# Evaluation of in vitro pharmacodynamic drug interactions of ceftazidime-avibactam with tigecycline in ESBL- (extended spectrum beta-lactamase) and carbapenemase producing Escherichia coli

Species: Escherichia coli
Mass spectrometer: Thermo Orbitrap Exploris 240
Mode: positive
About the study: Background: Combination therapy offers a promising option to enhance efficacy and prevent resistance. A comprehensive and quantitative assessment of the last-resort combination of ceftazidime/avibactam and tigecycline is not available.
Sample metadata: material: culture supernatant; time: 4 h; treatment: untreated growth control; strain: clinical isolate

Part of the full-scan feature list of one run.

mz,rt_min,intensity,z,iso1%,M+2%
387.1871,11.26,1.5e6,1,20,-
207.0973,11.26,6.3e5,-,-,-
201.0868,11.27,2.3e6,1,10,-
317.2179,11.27,1.8e6,1,16,-
625.3406,11.29,5.3e6,1,30,5
72.0806,11.29,3.6e6,-,-,-
313.1742,11.29,2.9e6,2,34,-
225.1232,11.29,8.2e5,-,-,-
342.1769,11.30,3.7e6,1,14,-
334.1795,11.30,2.5e6,2,28,-
321.1919,11.30,1.0e6,-,-,-
604.2816,11.30,1.0e6,1,28,-
667.3513,11.30,8.6e5,1,33,-
388.1823,11.30,7.8e5,1,17,-
375.2058,11.32,2.2e6,1,19,7
584.3393,11.32,1.6e6,1,29,-
641.3759,11.32,1.4e6,1,33,-
240.0977,11.32,7.4e5,-,-,-
665.3606,11.32,7.1e5,1,36,-
410.1643,11.32,5.7e5,-,-,-
601.3407,11.33,1.8e6,1,28,-
746.3818,11.33,1.3e6,1,39,-
156.1493,11.33,6.2e5,-,-,-
118.0861,11.35,4.9e6,-,-,-
375.2347,11.35,1.1e6,1,16,-
472.2032,11.35,5.9e5,1,25,-
383.2262,11.35,5.4e5,1,16,-
255.1338,11.36,5.4e5,1,15,-
324.1153,11.36,5.1e5,-,-,-
558.3237,11.38,2.8e6,1,22,6
486.2917,11.40,1.9e6,1,23,-
218.1133,11.40,1.8e6,1,8,-
398.2030,11.40,5.1e5,-,-,-
241.0793,11.41,1.5e6,1,9,-
417.2452,11.41,6.6e5,1,26,-
501.2297,11.41,6.2e5,1,20,-
451.2295,11.41,5.5e5,-,-,-
320.1448,11.43,7.8e5,1,15,-
312.1663,11.43,7.3e5,-,-,-
369.2492,11.43,5.6e5,1,19,-
374.1554,11.43,5.5e5,1,14,-
403.2296,11.44,4.8e6,1,19,-
278.1528,11.44,1.0e6,1,17,-
156.0766,11.44,7.1e5,-,-,-
277.1268,11.44,6.2e5,-,-,-
476.2821,11.46,6.2e6,1,20,4
356.1924,11.46,1.1e6,1,20,-
402.2455,11.46,7.2e5,1,18,-
408.2219,11.46,6.1e5,2,52,-
276.1189,11.46,5.5e5,-,-,-
133.1050,11.47,7.7e5,-,-,-
485.2347,11.49,2.1e6,1,25,-
517.2246,11.49,7.3e5,1,32,-
376.1709,11.49,6.3e5,1,21,-
600.2612,11.49,5.9e5,1,25,-
558.2508,11.49,5.0e5,1,24,-
346.2273,11.50,1.1e6,-,-,-
440.1657,11.50,8.8e5,1,40,-
564.2379,11.50,7.3e5,-,-,-
601.7926,11.50,5.3e5,2,62,-
147.1126,11.52,1.2e6,1,7,-
472.2144,11.52,1.1e6,1,24,-
373.2443,11.52,8.6e5,1,24,-
296.1092,11.52,6.6e5,-,-,-
253.0854,11.52,5.9e5,-,-,-
282.1784,11.53,2.4e6,1,11,-
129.1020,11.53,1.0e6,-,-,-
541.3675,11.53,8.1e5,1,32,-
643.3517,11.53,7.1e5,1,24,-
632.3351,11.53,6.5e5,1,26,-
133.0606,11.53,5.5e5,-,-,-
259.1289,11.53,5.2e5,-,-,-
519.3858,11.55,5.2e6,1,25,5
242.1861,11.55,4.9e6,1,14,-
261.1937,11.55,3.2e6,1,10,-
602.3246,11.55,1.5e6,-,-,-
86.0947,11.55,8.4e5,-,-,-
65.0496,11.55,7.7e5,-,-,-
298.1523,11.55,5.5e5,-,-,-
597.3345,11.56,4.9e6,1,28,4
542.2562,11.56,1.8e6,1,27,-
379.2084,11.56,1.0e6,1,27,-
150.0581,11.58,3.4e6,-,-,-
90.0548,11.58,2.4e6,-,-,-
554.3038,11.58,1.6e6,1,20,-
357.2493,11.58,1.2e6,1,20,-
373.1715,11.58,6.2e5,-,-,-
832.3431,11.58,6.0e5,1,31,-
260.2108,11.58,5.4e5,-,-,-
166.0860,11.60,5.9e6,-,-,-
72.0806,11.60,3.8e6,-,-,-
810.3612,11.60,2.4e6,1,42,12
294.1669,11.60,1.4e6,-,-,-
416.2612,11.60,6.4e5,1,19,-
248.1241,11.61,1.1e6,-,-,-
630.2717,11.61,1.0e6,1,25,-
334.1795,11.61,5.8e5,-,-,-
205.0817,11.63,2.3e6,1,6,-
472.2873,11.63,6.1e5,-,-,-
271.0898,11.64,5.3e6,1,11,-
497.2084,11.64,1.5e6,1,25,-
250.1054,11.64,1.5e6,-,-,-
74.0599,11.64,7.0e5,-,-,-
375.2235,11.66,5.2e6,1,15,-
287.0638,11.66,8.4e5,1,13,-
375.2344,11.66,7.4e5,-,-,-
74.0586,11.66,5.1e5,-,-,-
352.0628,11.66,5.0e5,-,-,-
504.2771,11.67,3.5e6,1,19,3
417.2453,11.67,3.1e6,1,18,-
150.0582,11.67,2.8e6,-,-,-
249.1450,11.69,2.8e6,2,24,-
497.2825,11.69,2.1e6,1,28,-
350.1555,11.69,1.0e6,1,18,-
257.1606,11.69,1.0e6,2,23,-
189.1344,11.69,6.5e5,-,-,-
213.0868,11.69,5.7e5,-,-,-
867.3823,11.69,5.2e5,-,-,-
184.0731,11.72,1.5e6,-,-,-
553.2903,11.72,1.1e6,2,51,-
346.2211,11.72,7.5e5,-,-,-
362.1554,11.73,1.9e6,1,16,-
573.2505,11.73,8.5e5,1,27,-
189.0868,11.73,7.7e5,-,-,-
294.7073,11.73,5.9e5,2,37,-
432.2811,11.73,5.6e5,1,19,-
150.0581,11.75,3.1e6,-,-,-
295.0954,11.75,2.3e6,1,13,-
331.2336,11.75,1.9e6,1,18,-
376.1711,11.75,1.0e6,1,17,-
373.1714,11.75,5.4e5,-,-,-
110.0711,11.76,5.2e6,-,-,-
544.3195,11.76,5.2e5,1,19,-
299.0999,11.78,6.2e6,1,9,-
416.1594,11.78,2.0e6,1,17,-
471.2920,11.78,1.7e6,1,23,-
441.2085,11.80,5.7e5,1,20,-
134.0445,11.81,1.6e6,-,-,-
138.0580,11.81,5.3e5,-,-,-
634.3183,11.83,5.4e5,1,33,-
460.2509,11.84,6.3e5,-,-,-
88.0391,11.84,5.0e5,-,-,-
156.0801,11.86,1.5e6,1,16,11
526.2974,11.86,1.0e6,1,25,-
178.0584,11.86,5.8e5,-,-,-
156.0785,11.87,3.7e6,1,7,11
294.1668,11.89,4.1e6,1,15,3
156.0807,11.89,1.5e6,1,17,63
156.0730,11.89,1.4e6,-,-,-
821.4245,11.89,9.5e5,-,-,-
70.0637,11.89,7.8e5,-,-,-
122.0798,11.89,5.2e5,-,-,-
156.1020,11.89,5.0e5,-,-,-
95.0602,11.89,5.0e5,-,-,-
166.0860,11.90,5.8e6,-,-,-
275.1841,11.90,2.1e6,1,8,-
235.1187,11.92,4.1e6,1,12,-
205.0816,11.92,3.8e6,1,8,-
157.0735,11.92,2.3e6,1,7,-
274.1771,11.92,9.2e5,-,-,-
254.1265,11.92,9.0e5,-,-,-
111.0744,11.92,8.4e5,-,-,-
83.0602,11.92,5.5e5,-,-,-
407.2283,11.92,5.1e5,-,-,-
163.0710,11.92,5.0e5,-,-,-
175.1438,11.94,2.3e6,1,10,-
375.2344,11.94,9.8e5,-,-,-
187.0710,11.94,9.0e5,-,-,-
448.1819,11.94,6.9e5,1,21,-
115.0878,11.94,6.6e5,-,-,-
170.0445,11.94,5.7e5,-,-,-
411.2163,11.95,4.2e6,2,43,-
84.0803,11.95,7.3e5,-,-,-
498.3031,11.95,5.4e5,-,-,-
275.1108,11.95,5.2e5,-,-,-
86.0962,11.97,5.9e6,-,-,-
414.2706,11.97,1.0e6,1,28,-
333.2128,11.97,5.1e5,-,-,-
469.2763,11.98,1.2e6,1,25,-
331.2335,11.98,1.0e6,-,-,-
246.1670,11.98,5.0e5,-,-,-
513.3363,12.00,6.4e5,-,-,-
491.3544,12.01,5.0e6,1,21,4
247.1784,12.01,3.9e6,1,6,6
129.1020,12.01,2.1e6,-,-,-
84.0791,12.01,1.0e6,-,-,-
61.5456,12.01,7.3e5,-,-,-
450.2451,12.01,5.1e5,-,-,-
84.0806,12.03,1.1e6,-,-,-
362.1554,12.04,5.4e6,1,17,-
491.1977,12.04,7.0e5,1,25,-
643.3396,12.06,1.8e6,1,37,-
504.2479,12.06,5.0e5,-,-,-
166.0860,12.07,5.7e6,-,-,-
423.2233,12.07,1.2e6,1,22,-
479.2243,12.07,9.3e5,1,31,-
299.0998,12.09,6.8e6,1,9,-
341.2178,12.09,1.9e6,1,19,-
259.0921,12.10,1.8e6,1,16,-
187.0711,12.10,6.5e5,-,-,-
